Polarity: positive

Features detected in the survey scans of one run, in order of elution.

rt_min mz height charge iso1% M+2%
0.08 135.944 1.5e1 - - -
0.08 159.964 1.4e1 - - -
0.12 186.959 2.6e1 - - -
0.13 156.969 1.0e1 - - -
0.16 118.944 1.4e1 - - -
0.18 107.949 1.2e1 - - -
0.20 186.955 2.6e1 - - -
0.24 142.963 1.3e1 - - -
0.29 139.967 1.5e1 - - -
0.30 143.958 2.2e1 - - -
0.30 186.954 2.7e1 - - -
0.34 128.951 3.7e1 - - -
0.35 145.929 2.5e1 - - -
0.36 186.961 3.1e1 - - -
0.37 114.968 1.2e1 - - -
0.40 118.940 1.9e1 - - -
0.48 139.964 1.5e1 - - -
0.51 112.958 1.4e1 - - -
0.52 128.952 3.8e1 - - -
0.52 117.936 2.8e1 - - -
0.52 145.930 2.7e1 - - -
0.52 142.960 1.7e1 - - -
0.56 135.944 1.5e1 - - -
0.56 114.976 1.2e1 - - -
0.57 149.948 1.3e1 - - -
0.57 112.963 1.1e1 - - -
0.61 139.962 1.7e1 - - -
0.63 145.924 2.0e1 - - -
0.64 128.950 3.4e1 - - -
0.68 146.163 4.8e1 - - -
0.69 296.948 4.1e1 - - -
0.69 298.939 3.0e1 - - -
0.69 783.807 1.2e1 - - -
0.70 384.925 7.3e1 - - -
0.70 255.943 6.5e1 - - -
0.70 215.913 5.3e1 - - -
0.70 526.899 4.5e1 - - -
0.70 105.003 4.3e1 - - -
0.70 133.000 3.5e1 - - -
0.70 232.921 2.9e1 - - -
0.70 110.265 2.3e1 - - -
0.70 157.035 1.4e1 - - -
0.70 757.818 1.3e1 - - -
0.71 214.913 7.3e1 - - -
0.71 444.826 7.1e1 - - -
0.71 410.920 7.0e1 - - -
0.71 415.870 6.8e1 - - -
0.71 385.900 5.1e1 - - -
0.71 441.869 5.0e1 - - -
0.71 117.946 4.2e1 - - -
0.71 525.895 4.1e1 - - -
0.71 330.849 4.0e1 - - -
0.71 446.825 2.9e1 - - -
0.71 442.875 2.8e1 - - -
0.71 499.891 2.6e1 - - -
0.71 153.030 2.4e1 - - -
0.71 367.873 1.9e1 - - -
0.71 755.854 1.5e1 - - -
0.71 127.026 1.3e1 - - -
0.71 482.856 1.3e1 - - -
0.71 587.819 1.1e1 - - -
0.72 115.989 3.5e1 - - -
0.72 529.871 3.1e1 - - -
0.72 555.849 3.0e1 - - -
0.72 452.892 2.3e1 - - -
0.72 233.924 1.7e1 - - -
0.72 302.895 1.5e1 - - -
0.72 512.803 1.1e1 - - -
0.73 256.943 4.8e1 - - -
0.73 297.942 2.0e1 - - -
0.73 105.960 1.3e1 - - -
0.74 149.953 3.7e1 - - -
0.77 612.711 6.8e1 - - -
0.77 997.519 5.9e1 - - -
0.78 1082.489 7.0e1 - - -
0.78 965.518 6.2e1 - - -
0.78 1041.507 4.6e1 - - -
0.79 956.544 7.2e1 - - -
0.79 1122.446 7.1e1 - - -
0.79 1092.455 7.1e1 - - -
0.79 1382.325 6.4e1 - - -
0.79 1088.468 5.9e1 - - -
0.79 1202.436 5.8e1 - - -
0.79 1007.504 4.8e1 - - -
0.79 1291.377 4.4e1 - - -
0.80 1038.483 5.1e1 - - -
0.83 304.149 6.4e1 - - -
0.83 116.034 3.8e1 - - -
0.84 320.962 3.3e1 - - -
0.85 120.065 6.6e1 - - -
0.85 131.051 6.2e1 - - -
0.87 118.086 4.1e1 - - -
0.90 591.032 2.3e1 - - -
0.90 277.026 1.8e1 - - -
0.91 184.077 2.3e1 - - -
0.92 129.056 4.2e1 - - -
0.93 161.091 6.7e1 - - -
0.94 885.244 7.3e1 - - -
0.94 307.094 4.3e1 - - -
0.94 868.250 4.2e1 - - -
0.94 191.099 1.4e1 - - -
0.95 115.036 4.5e1 - - -
0.95 448.165 3.2e1 - - -
0.95 1578.454 2.3e1 - - -
0.95 770.729 2.0e1 - - -
0.96 152.056 5.7e1 - - -
0.96 112.050 5.1e1 - - -
0.96 679.200 3.0e1 - - -
0.96 525.659 2.9e1 - - -
0.96 542.124 2.8e1 - - -
0.96 1125.309 2.7e1 - - -
0.96 645.157 1.8e1 - - -
0.96 134.042 5.9e1 - - -
0.96 836.124 5.9e1 - - -
0.96 414.041 4.3e1 - - -
0.96 106.050 2.3e1 - - -
0.97 837.124 5.5e1 - - -
0.97 1139.209 2.7e1 - - -
0.97 664.116 2.1e1 - - -
0.97 367.090 2.0e1 - - -
0.97 133.056 1.5e1 - - -
0.98 776.095 4.5e1 - - -
0.98 673.179 3.8e1 - - -
0.98 247.038 3.5e1 - - -
0.99 264.022 4.6e1 - - -
0.99 531.049 4.2e1 - - -
0.99 1201.220 3.5e1 - - -
0.99 494.009 2.8e1 - - -
0.99 860.109 1.8e1 - - -
0.99 1216.192 1.4e1 - - -
0.99 349.976 1.0e1 - - -
1.00 859.117 7.1e1 - - -
1.00 275.990 6.2e1 - - -
1.00 805.175 2.9e1 - - -
1.00 553.045 2.4e1 - - -
1.00 799.127 2.2e1 - - -
1.01 519.010 2.3e1 - - -
1.01 554.937 1.2e1 - - -
1.01 128.952 1.1e1 - - -
1.02 210.938 2.6e1 - - -
1.02 285.911 1.2e1 - - -
1.03 533.049 1.2e1 - - -
1.03 129.018 1.1e1 - - -
1.04 495.017 5.1e1 - - -
1.06 184.071 1.3e1 - - -
1.07 141.962 1.8e1 - - -
1.07 321.962 2.9e1 - - -
1.12 139.037 2.9e1 - - -
1.12 394.993 1.4e1 - - -
1.12 278.967 1.3e1 - - -
1.12 322.970 4.6e1 - - -
1.12 259.963 1.5e1 - - -
1.13 205.947 2.2e1 - - -
1.13 158.955 1.2e1 - - -
1.16 113.964 2.1e1 - - -
1.17 490.173 1.3e1 - - -
1.18 276.117 6.4e1 - - -
1.18 147.074 3.5e1 - - -
1.23 514.127 2.3e1 - - -
1.23 247.046 2.4e1 - - -
1.23 128.953 1.9e1 - - -
1.24 141.959 4.1e1 - - -
1.24 145.048 1.4e1 - - -
1.24 114.971 1.2e1 - - -
1.24 114.073 1.1e1 - - -
1.25 130.050 4.4e1 - - -
1.25 382.082 3.4e1 - - -
1.25 130.970 2.2e1 - - -
1.26 136.060 2.2e1 - - -
1.28 158.959 3.1e1 - - -
1.28 460.206 2.8e1 - - -
1.29 145.041 1.2e1 - - -
1.30 383.087 1.9e1 - - -
1.31 189.038 3.5e1 - - -
1.31 308.090 2.8e1 - - -
1.31 157.009 2.7e1 - - -
1.31 495.004 1.6e1 - - -
1.32 161.091 7.0e1 - - -
1.32 145.962 1.4e1 - - -
1.33 128.949 3.3e1 - - -
1.33 113.963 2.7e1 - - -
1.34 124.036 2.2e1 - - -
1.36 115.037 2.4e1 - - -
1.36 175.113 2.2e1 - - -
1.36 277.991 1.3e1 - - -
1.37 222.057 2.6e1 - - -
1.37 141.019 2.5e1 - - -
1.38 141.961 5.4e1 - - -
1.40 128.952 2.3e1 - - -
1.40 117.933 1.1e1 - - -
1.41 269.969 2.8e1 - - -
1.43 104.054 4.3e1 - - -
1.43 433.976 2.0e1 - - -
1.43 152.056 1.9e1 - - -
1.43 102.055 1.2e1 - - -
1.46 141.957 4.2e1 - - -
1.47 104.103 2.4e1 - - -
1.47 128.953 2.1e1 - - -
1.48 143.032 7.6e1 - - -
1.48 461.969 7.5e1 - - -
1.48 227.015 6.7e1 - - -
1.49 143.036 7.2e1 - - -
1.49 643.164 1.3e1 - - -
1.50 148.061 3.6e1 - - -
1.50 322.589 3.4e1 - - -
1.50 170.019 2.6e1 - - -
1.50 364.051 1.6e1 - - -
1.50 111.007 6.8e1 - - -
1.50 673.183 6.0e1 - - -
1.50 440.977 5.9e1 - - -
1.50 409.027 3.7e1 - - -
1.51 157.012 6.7e1 - - -
1.51 439.996 4.3e1 - - -
1.51 287.970 2.8e1 - - -
1.51 291.958 2.4e1 - - -
1.51 446.977 2.3e1 - - -
1.51 248.031 1.9e1 - - -
1.51 193.033 1.3e1 - - -
1.51 116.073 1.2e1 - - -
1.52 215.012 2.5e1 - - -
1.52 514.126 1.5e1 - - -
1.54 158.964 4.1e1 - - -
1.55 348.068 4.6e1 - - -
1.55 291.950 2.4e1 - - -
1.55 202.957 1.4e1 - - -
1.56 115.039 2.0e1 - - -
1.58 381.076 1.7e1 - - -
1.59 337.081 1.9e1 - - -
1.59 104.107 1.7e1 - - -
1.59 360.146 1.2e1 - - -
1.61 130.049 6.7e1 - - -
1.61 130.965 3.0e1 - - -
1.61 113.963 2.9e1 - - -
1.62 228.967 5.6e1 - - -
1.62 211.964 2.5e1 - - -
1.63 141.959 5.8e1 - - -
1.63 170.083 1.2e1 - - -
1.64 261.050 1.4e1 - - -
1.67 141.955 5.6e1 - - -
1.67 143.960 2.2e1 - - -
1.67 514.116 1.6e1 - - -
1.71 141.959 6.3e1 - - -
1.72 322.081 7.1e1 - - -
1.72 158.963 5.1e1 - - -
1.72 385.087 1.1e1 - - -
1.72 114.975 1.0e1 - - -
1.72 127.039 1.4e1 - - -
1.73 114.970 1.4e1 - - -
1.73 104.103 1.1e1 - - -
1.74 148.056 1.3e1 - - -
1.78 145.928 2.2e1 - - -
1.78 135.947 1.2e1 - - -
1.79 278.573 1.1e1 - - -
1.80 117.935 1.9e1 - - -
1.80 143.956 1.7e1 - - -
1.83 514.117 6.4e1 - - -
1.83 330.060 5.8e1 - - -
1.83 158.963 5.0e1 - - -
1.83 538.129 3.0e1 - - -
1.85 542.054 7.2e1 - - -
1.85 130.969 3.2e1 - - -
1.85 186.958 1.4e1 - - -
1.85 114.968 1.1e1 - - -
1.86 229.154 5.0e1 - - -
1.86 267.055 2.0e1 - - -
1.87 128.949 2.4e1 - - -
1.89 123.043 6.7e1 - - -
1.89 119.049 4.1e1 - - -
1.89 143.962 1.2e1 - - -
1.89 615.150 3.3e1 - - -
1.89 219.138 2.9e1 - - -
1.89 356.061 1.1e1 - - -
1.90 152.055 2.8e1 - - -
1.91 269.160 3.4e1 - - -
1.92 549.236 1.6e1 - - -
1.93 241.158 4.1e1 - - -
1.94 170.042 7.6e1 - - -
1.94 169.011 5.3e1 - - -
1.97 349.080 4.8e1 - - -
1.98 260.158 3.1e1 - - -
1.98 121.065 2.5e1 - - -
1.99 241.152 3.3e1 - - -
1.99 613.157 1.7e1 - - -
1.99 308.078 1.1e1 - - -
2.00 247.128 2.0e1 - - -
2.01 141.958 5.5e1 - - -
2.05 258.142 2.4e1 - - -
2.06 114.076 1.1e1 - - -
2.14 128.949 3.7e1 - - -
2.15 385.988 1.5e1 - - -
2.17 230.155 1.4e1 - - -
2.17 114.070 1.1e1 - - -
2.18 130.967 4.7e1 - - -
2.20 145.929 1.7e1 - - -
2.20 145.047 1.1e1 - - -
2.21 268.097 2.8e1 - - -
2.22 481.083 1.6e1 - - -
2.22 186.959 2.2e1 - - -
2.23 143.957 1.1e1 - - -
2.25 115.963 1.3e1 - - -
2.28 151.095 3.2e1 - - -
2.32 538.123 3.9e1 - - -
2.33 189.122 3.1e1 - - -
2.35 111.020 1.6e1 - - -
2.37 113.961 4.5e1 - - -
2.37 286.133 1.6e1 - - -
2.37 114.971 1.5e1 - - -
2.40 141.959 4.3e1 - - -
2.44 305.121 5.2e1 - - -
2.44 300.164 1.8e1 - - -
2.44 158.004 1.2e1 - - -
2.46 143.072 2.9e1 - - -
2.46 169.042 1.9e1 - - -
2.50 186.953 2.4e1 - - -
2.50 112.960 1.2e1 - - -
2.52 141.956 4.0e1 - - -
2.54 128.949 5.0e1 - - -
2.56 131.049 4.7e1 - - -
2.57 452.172 3.0e1 - - -
2.58 114.970 1.5e1 - - -
2.61 434.158 5.9e1 - - -
2.61 362.190 1.2e1 - - -
2.63 368.097 4.7e1 - - -
2.65 384.110 6.3e1 - - -
2.66 112.958 1.1e1 - - -
2.66 115.968 1.1e1 - - -
2.66 155.032 2.7e1 - - -
2.68 281.146 6.2e1 - - -
2.68 195.125 2.9e1 - - -
2.71 404.140 3.6e1 - - -
2.71 308.087 2.3e1 - - -
2.72 422.169 1.3e1 - - -
2.73 115.963 1.1e1 - - -
2.77 141.958 4.2e1 - - -
2.78 158.080 1.2e1 - - -
2.79 186.955 2.8e1 - - -
2.79 112.952 1.1e1 - - -
2.80 219.048 1.3e1 - - -
2.82 128.952 5.4e1 - - -
2.83 111.022 2.7e1 - - -
2.83 158.009 1.1e1 - - -
2.84 113.964 5.3e1 - - -
2.85 141.961 4.4e1 - - -
2.86 203.138 6.6e1 - - -
2.86 132.099 2.1e1 - - -
2.86 157.132 1.0e1 - - -
2.89 128.952 4.4e1 - - -
2.89 186.957 3.2e1 - - -
2.91 231.169 2.4e1 - - -
2.95 342.212 5.5e1 - - -
3.01 186.958 3.0e1 - - -
3.03 100.509 1.1e1 - - -
3.04 128.950 4.6e1 - - -
3.05 145.931 1.1e1 - - -
3.10 159.961 1.2e1 - - -
3.12 229.156 4.0e1 - - -
3.12 112.016 1.1e1 - - -
3.12 318.166 1.0e1 - - -
3.13 111.984 1.0e1 - - -
3.20 223.107 2.4e1 - - -
3.20 143.960 1.2e1 - - -
3.21 157.999 1.3e1 - - -
3.22 128.953 4.4e1 - - -
3.23 483.049 3.8e1 - - -
3.23 273.142 2.9e1 - - -
3.23 113.062 1.5e1 - - -
3.24 307.165 6.3e1 - - -
3.24 112.954 1.3e1 - - -
3.24 165.054 1.3e1 - - -
3.26 112.017 1.0e1 - - -
3.27 561.234 7.3e1 - - -
3.31 338.089 6.0e1 - - -
3.31 158.000 1.6e1 - - -
3.31 115.966 1.3e1 - - -
3.36 114.975 1.8e1 - - -
3.37 159.967 1.1e1 - - -
3.38 599.161 2.3e1 - - -
3.41 186.957 3.0e1 - - -
3.42 158.004 1.4e1 - - -
3.42 169.977 1.1e1 - - -
3.42 295.156 1.5e1 - - -
3.43 114.967 1.1e1 - - -
3.45 115.960 1.3e1 - - -
3.49 141.959 3.9e1 - - -
3.50 111.019 2.5e1 - - -
3.50 236.935 1.0e1 - - -
3.51 186.960 2.8e1 - - -
3.52 611.156 6.4e1 1 30 -
3.52 111.016 2.1e1 - - -
3.57 127.071 2.8e1 - - -
3.58 141.960 3.8e1 - - -
3.59 186.957 3.6e1 - - -
3.61 1162.285 5.9e1 - - -
3.61 607.594 5.9e1 - - -
3.61 635.076 3.4e1 - - -
3.61 1217.178 1.6e1 - - -
3.61 171.990 1.2e1 - - -
3.62 603.128 6.3e1 - - -
3.64 112.962 1.3e1 - - -
3.68 112.015 1.5e1 - - -
